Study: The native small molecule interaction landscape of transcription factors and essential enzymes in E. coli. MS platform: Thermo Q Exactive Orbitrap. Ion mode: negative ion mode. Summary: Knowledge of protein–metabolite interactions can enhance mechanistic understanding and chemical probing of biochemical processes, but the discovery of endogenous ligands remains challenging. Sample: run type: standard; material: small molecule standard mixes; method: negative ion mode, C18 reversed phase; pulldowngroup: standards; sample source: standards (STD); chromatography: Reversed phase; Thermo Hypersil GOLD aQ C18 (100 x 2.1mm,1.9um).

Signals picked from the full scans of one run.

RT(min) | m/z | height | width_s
0.56 | 467.013 | 1.2e5 | 4
0.56 | 538.992 | 1.2e5 | 4
0.57 | 178.977 | 1.7e7 | 16
0.57 | 206.972 | 1.2e7 | 14
0.57 | 228.959 | 2.5e6 | 25
0.57 | 256.955 | 1.3e6 | 18
0.57 | 210.949 | 1.2e6 | 20
0.57 | 345.072 | 1.2e6 | 5
0.57 | 222.984 | 1.1e6 | 17
0.57 | 306.937 | 7.6e5 | 32
0.57 | 194.989 | 7.5e5 | 21
0.57 | 182.954 | 7.2e5 | 24
0.57 | 176.978 | 6.7e5 | 18
0.57 | 162.982 | 6.5e5 | 14
0.57 | 272.967 | 5.3e5 | 27
0.57 | 226.961 | 3.4e5 | 29
0.57 | 260.932 | 3.0e5 | 33
0.57 | 221.988 | 2.9e5 | 16
0.57 | 278.942 | 2.8e5 | 32
0.57 | 192.993 | 2.8e5 | 14
0.57 | 604.988 | 2.5e5 | 4
0.57 | 230.955 | 2.5e5 | 28
0.57 | 238.996 | 2.1e5 | 26
0.57 | 299.067 | 1.9e5 | 4
0.57 | 193.992 | 1.9e5 | 21
0.57 | 242.975 | 1.7e5 | 24
0.57 | 180.955 | 1.7e5 | 31
0.57 | 175.982 | 1.7e5 | 18
0.57 | 244.972 | 1.6e5 | 29
0.57 | 459.052 | 1.5e5 | 4
0.57 | 329.095 | 1.3e5 | 4
0.57 | 271.970 | 1.3e5 | 27
0.57 | 229.958 | 1.2e5 | 21
0.59 | 320.886 | 7.3e5 | 25
0.59 | 494.850 | 3.0e5 | 10
0.59 | 348.915 | 2.9e5 | 10
0.59 | 254.956 | 2.3e5 | 18
0.59 | 180.898 | 2.1e5 | 11
0.59 | 439.982 | 1.9e5 | 4
0.59 | 422.871 | 1.8e5 | 14
